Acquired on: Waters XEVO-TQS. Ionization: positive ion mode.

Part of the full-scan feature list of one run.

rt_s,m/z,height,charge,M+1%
281,103.010,4.1e6,-,-
281,345.707,3.4e6,-,-
281,346.732,3.3e6,-,-
281,115.882,3.0e6,-,-
281,324.321,2.9e6,-,-
281,103.714,2.2e6,-,-
281,85.718,2.1e6,-,-
281,83.284,1.8e6,-,-
281,123.823,1.8e6,-,-
282,102.689,4.9e6,-,-
282,119.276,4.9e6,-,-
282,345.963,4.7e6,-,-
282,103.266,4.6e6,-,-
282,103.202,4.5e6,-,-
282,119.340,4.5e6,-,-
282,236.147,4.2e6,-,-
282,94.620,3.5e6,-,-
282,113.320,3.5e6,-,-
282,346.155,3.3e6,-,-
282,213.222,3.0e6,-,-
282,345.643,3.0e6,-,-
282,112.680,2.9e6,-,-
282,124.079,2.9e6,-,-
282,246.328,2.7e6,-,-
282,99.359,2.6e6,-,-
282,175.632,2.3e6,-,-
282,103.394,2.3e6,-,-
282,97.246,2.3e6,-,-
282,55.616,2.2e6,-,-
282,111.463,2.1e6,-,-
282,245.816,2.1e6,-,-
283,96.221,5.6e6,-,-
283,95.965,4.9e6,-,-
283,57.922,4.8e6,-,-
283,103.074,4.7e6,-,-
283,102.881,4.5e6,-,-
283,91.161,4.1e6,-,-
283,96.349,4.1e6,-,-
283,94.812,3.9e6,-,-
283,94.684,3.5e6,-,-
283,123.055,3.5e6,-,-
283,85.141,3.3e6,-,-
283,346.027,3.3e6,-,-
283,130.163,3.3e6,-,-
283,119.533,3.3e6,-,-
283,116.074,3.1e6,-,-
283,116.202,3.1e6,-,-
283,115.818,3.1e6,-,-
283,346.091,3.0e6,-,-
283,97.310,2.9e6,-,-
283,90.585,2.9e6,-,-
283,345.771,2.8e6,-,-
283,129.907,2.7e6,-,-
283,212.966,2.7e6,-,-
283,57.218,2.6e6,-,-
283,123.183,2.6e6,-,-
283,324.193,2.4e6,-,-
283,236.211,2.4e6,-,-
283,246.008,2.2e6,-,-
283,323.937,2.2e6,-,-
283,227.054,2.0e6,-,-
283,234.930,1.8e6,-,-
284,83.860,5.8e6,-,-
284,120.429,5.1e6,-,-
284,90.905,4.6e6,-,-
284,91.226,4.3e6,-,-
284,125.488,4.1e6,-,-
284,113.064,3.3e6,-,-
284,113.128,3.3e6,-,-
284,90.713,3.2e6,-,-
284,96.733,3.2e6,-,-
284,102.625,3.2e6,-,-
284,90.649,3.1e6,-,-
284,165.129,2.9e6,-,-
284,97.118,2.9e6,-,-
284,213.158,2.7e6,-,-
284,97.053,2.7e6,-,-
284,164.809,2.7e6,-,-
284,324.065,2.7e6,-,-
284,164.681,2.3e6,-,-
284,245.880,2.2e6,-,-
284,56.897,2.0e6,-,-
284,181.780,2.0e6,-,-
284,121.262,1.9e6,-,-
285,90.969,5.4e6,-,-
285,102.817,3.8e6,-,-
285,102.753,3.6e6,-,-
285,91.290,3.5e6,-,-
285,164.745,2.9e6,-,-
285,123.247,2.8e6,-,-
285,176.080,2.8e6,-,-
285,219.305,2.7e6,-,-
285,137.016,2.7e6,-,-
285,112.744,2.6e6,-,-
285,136.760,2.6e6,-,-
285,347.308,2.6e6,-,-
285,84.437,2.5e6,-,-
285,112.872,2.5e6,-,-
285,112.808,2.4e6,-,-
285,183.893,2.4e6,-,-
285,323.873,2.1e6,-,-
285,121.198,2.0e6,-,-
285,122.799,1.9e6,-,-
286,213.286,4.4e6,-,-
286,85.077,4.3e6,-,-
286,119.212,4.2e6,-,-
286,90.841,3.8e6,-,-
286,91.097,3.8e6,-,-
286,112.936,3.6e6,-,-
286,95.580,3.4e6,-,-
286,113.000,3.3e6,-,-
286,85.013,3.2e6,-,-
286,84.885,3.1e6,-,-
286,212.838,3.1e6,-,-
286,137.144,3.1e6,-,-
286,149.184,3.1e6,-,-
286,113.192,3.1e6,-,-
286,96.989,3.0e6,-,-
286,346.860,3.0e6,-,-
286,346.796,3.0e6,-,-
286,347.116,3.0e6,-,-
286,85.269,2.9e6,-,-
286,346.988,2.9e6,-,-
286,84.757,2.7e6,-,-
286,324.129,2.6e6,-,-
286,70.987,2.6e6,-,-
286,212.774,2.5e6,-,-
286,136.824,2.4e6,-,-
286,122.735,2.4e6,-,-
286,147.006,2.4e6,-,-
286,71.692,2.3e6,-,-
286,146.878,1.8e6,-,-
287,83.796,5.8e6,-,-
287,70.283,5.1e6,-,-
287,95.709,4.0e6,-,-
287,70.347,3.9e6,-,-
287,91.033,3.8e6,-,-
287,90.777,3.7e6,-,-
287,96.797,3.2e6,-,-
287,213.030,3.1e6,-,-
287,345.835,3.1e6,-,-
287,347.052,3.0e6,-,-
287,346.668,3.0e6,-,-
287,182.036,3.0e6,-,-
287,347.244,2.6e6,-,-
287,212.710,2.3e6,-,-
287,246.393,2.2e6,-,-
287,346.476,2.1e6,-,-
288,124.592,5.5e6,-,-
288,122.863,3.7e6,-,-
288,84.949,3.6e6,-,-
288,96.861,3.3e6,-,-
288,347.180,3.2e6,-,-
288,136.888,3.0e6,-,-
288,72.204,3.0e6,-,-
288,95.388,3.0e6,-,-
288,130.035,2.8e6,-,-
288,324.001,2.8e6,-,-
288,84.693,2.7e6,-,-
288,213.350,2.7e6,-,-
288,146.622,2.5e6,-,-
288,122.991,2.5e6,-,-
288,71.820,2.1e6,-,-
288,96.669,2.1e6,-,-
288,133.109,2.0e6,-,-
288,212.646,1.9e6,-,-
288,226.926,1.8e6,-,-
289,246.264,2.9e6,-,-
289,527.225,2.8e6,-,-
289,227.118,2.6e6,-,-
289,57.666,2.6e6,-,-
289,182.420,2.6e6,-,-
289,126.001,2.5e6,-,-
289,246.072,2.4e6,-,-
289,165.322,2.4e6,-,-
289,218.857,2.3e6,-,-
290,96.093,5.3e6,-,-
290,83.732,4.6e6,-,-
290,219.177,3.5e6,-,-
290,85.205,3.2e6,-,-
290,129.971,3.1e6,-,-
290,182.164,2.8e6,-,-
290,526.969,2.7e6,-,-
290,120.941,2.7e6,-,-
290,71.756,2.6e6,-,-
290,181.908,2.5e6,-,-
290,103.778,2.3e6,-,-
290,527.353,2.2e6,-,-
290,104.162,2.2e6,-,-
290,346.540,2.2e6,-,-
291,175.504,5.6e6,-,-
291,95.837,4.6e6,-,-
291,96.285,4.6e6,-,-
291,142.587,3.1e6,-,-
291,96.925,3.1e6,-,-
291,84.821,3.0e6,-,-
291,149.055,3.0e6,-,-
291,122.927,3.0e6,-,-
291,97.182,2.7e6,-,-
291,83.540,2.5e6,-,-
291,86.230,2.3e6,-,-
291,85.333,2.3e6,-,-
291,235.763,2.2e6,-,-
291,181.139,2.2e6,-,-
292,143.484,3.8e6,-,-
292,137.080,3.1e6,-,-
292,527.289,2.7e6,-,-
292,84.629,2.5e6,-,-
292,527.161,2.4e6,-,-
292,130.356,2.2e6,-,-
292,147.198,2.1e6,-,-
293,96.157,4.6e6,-,-
293,84.373,3.6e6,-,-
293,289.103,2.9e6,-,-
293,125.809,2.8e6,-,-
293,85.846,2.6e6,-,-
293,236.083,2.4e6,-,-
293,175.824,2.4e6,-,-
293,645.988,2.2e6,-,-
293,527.417,2.0e6,-,-
294,645.219,5.7e6,-,-
294,645.091,5.6e6,-,-
294,645.412,5.4e6,-,-
294,645.668,4.1e6,-,-
294,644.963,3.9e6,-,-
294,604.309,3.6e6,-,-
294,72.012,3.1e6,-,-
294,121.134,2.2e6,-,-
294,103.842,2.1e6,-,-
295,645.604,3.8e6,-,-
295,148.799,2.9e6,-,-
295,123.119,2.9e6,-,-
295,71.948,2.8e6,-,-
295,218.985,2.7e6,-,-
295,123.951,2.6e6,-,-
295,158.341,2.2e6,-,-
296,645.283,5.0e6,-,-
296,645.027,3.8e6,-,-
296,645.732,3.6e6,-,-
296,646.116,3.4e6,-,-
296,646.372,3.0e6,-,-
296,136.952,2.9e6,-,-
296,604.885,2.8e6,-,-
296,646.500,2.7e6,-,-
296,289.231,2.6e6,-,-
296,645.860,2.5e6,-,-
296,143.548,2.3e6,-,-
296,526.904,1.8e6,-,-
297,645.476,5.2e6,-,-
297,645.156,4.9e6,-,-
297,405.831,4.5e6,-,-
297,604.245,4.2e6,-,-
297,87.063,4.1e6,-,-
297,175.568,4.1e6,-,-
297,334.758,4.1e6,-,-
297,104.098,3.1e6,-,-
297,644.899,3.1e6,-,-
297,180.947,2.9e6,-,-
297,604.565,2.7e6,-,-
297,71.884,2.7e6,-,-
297,181.011,2.3e6,-,-
297,71.628,2.1e6,-,-
297,129.907,2.1e6,-,-
298,334.886,5.7e6,-,-
298,335.206,5.6e6,-,-
298,335.014,4.8e6,-,-
298,334.950,4.8e6,-,-
298,335.142,4.5e6,-,-
298,335.334,4.5e6,-,-
298,95.645,4.0e6,-,-
298,604.053,3.8e6,-,-
298,604.373,3.4e6,-,-
298,604.501,3.3e6,-,-
298,86.806,3.2e6,-,-
298,646.052,3.1e6,-,-
298,86.230,3.1e6,-,-
298,86.102,2.4e6,-,-
298,182.292,2.4e6,-,-
298,56.257,2.3e6,-,-
298,604.757,1.9e6,-,-
299,298.708,5.0e6,-,-
299,299.540,4.3e6,-,-
299,298.580,3.3e6,-,-
299,604.117,3.3e6,-,-
299,603.925,3.2e6,-,-
299,85.910,2.6e6,-,-
300,299.476,5.6e6,-,-
300,86.999,4.7e6,-,-
300,334.822,4.5e6,-,-
300,87.127,4.1e6,-,-
300,406.791,3.9e6,-,-
301,112.936,5.8e6,-,-
301,406.471,5.5e6,-,-
301,95.260,5.5e6,-,-
301,86.935,4.6e6,-,-
301,301.718,4.0e6,-,-
301,302.294,3.6e6,-,-
301,302.166,3.6e6,-,-
301,87.191,3.3e6,-,-
301,299.605,3.3e6,-,-
301,86.678,3.0e6,-,-
301,604.821,2.9e6,-,-
301,604.693,2.5e6,-,-
302,299.412,5.7e6,-,-
302,364.212,5.4e6,-,-
302,364.148,4.2e6,-,-
302,604.437,4.0e6,-,-
302,86.871,3.9e6,-,-
302,488.233,3.8e6,-,-
302,265.923,3.6e6,-,-
302,302.230,3.1e6,-,-
302,301.910,2.9e6,-,-
302,645.796,2.8e6,-,-
302,302.358,2.7e6,-,-
303,153.282,5.7e6,-,-
303,486.633,4.9e6,-,-
303,363.956,4.9e6,-,-
303,364.340,3.9e6,-,-
303,302.038,3.4e6,-,-
303,265.795,3.3e6,-,-
303,112.616,3.2e6,-,-
303,302.102,3.2e6,-,-
303,302.422,2.8e6,-,-
303,59.523,2.8e6,-,-
303,266.115,2.6e6,-,-
303,265.667,2.3e6,-,-
304,335.270,5.8e6,-,-
304,112.872,5.4e6,-,-
304,94.556,4.9e6,-,-
304,135.031,4.7e6,-,-
304,153.218,4.5e6,-,-
304,153.026,4.4e6,-,-
304,335.526,3.9e6,-,-
304,112.552,3.7e6,-,-
304,87.255,3.3e6,-,-
304,385.918,3.1e6,-,-
304,153.346,3.0e6,-,-
304,363.636,3.0e6,-,-
304,266.307,2.6e6,-,-
304,158.085,2.5e6,-,-
304,386.046,2.4e6,-,-
304,181.844,2.1e6,-,-
305,68.618,5.5e6,-,-
305,487.593,5.2e6,-,-
305,68.554,4.8e6,-,-
305,134.967,4.5e6,-,-
305,135.095,4.4e6,-,-
305,152.962,4.2e6,-,-
305,488.105,3.9e6,-,-
305,265.987,3.9e6,-,-
305,487.913,3.5e6,-,-
305,135.159,3.4e6,-,-
305,244.535,3.4e6,-,-
305,113.384,3.4e6,-,-
305,487.977,3.2e6,-,-
305,385.662,3.1e6,-,-
305,69.386,2.9e6,-,-
305,103.970,2.7e6,-,-
305,245.048,2.1e6,-,-
306,486.697,5.7e6,-,-
306,112.744,4.8e6,-,-
306,266.051,3.8e6,-,-
306,134.774,3.7e6,-,-
306,95.388,3.4e6,-,-
306,301.846,3.3e6,-,-
306,153.410,2.8e6,-,-
306,72.140,2.5e6,-,-
306,68.490,2.4e6,-,-
306,385.854,2.4e6,-,-
306,148.671,2.3e6,-,-
307,143.420,5.3e6,-,-
307,153.154,4.8e6,-,-
307,488.297,4.1e6,-,-
307,134.838,4.1e6,-,-
307,487.657,4.0e6,-,-
307,174.095,3.9e6,-,-
307,335.462,3.8e6,-,-
307,134.902,3.7e6,-,-
307,386.110,3.7e6,-,-
307,135.223,3.4e6,-,-
307,57.922,2.9e6,-,-
307,488.041,2.9e6,-,-
307,265.859,2.6e6,-,-
307,103.842,2.5e6,-,-
308,406.023,5.6e6,-,-
308,152.898,5.5e6,-,-
308,113.320,5.4e6,-,-
308,95.324,4.5e6,-,-
308,243.575,4.5e6,-,-
308,364.276,4.1e6,-,-
308,152.642,4.1e6,-,-
308,135.287,3.9e6,-,-
308,140.346,3.5e6,-,-
309,143.356,5.6e6,-,-
309,112.680,4.9e6,-,-
309,363.764,4.8e6,-,-
309,348.845,4.5e6,-,-
309,152.770,4.0e6,-,-
309,405.767,3.9e6,-,-
309,57.730,3.9e6,-,-
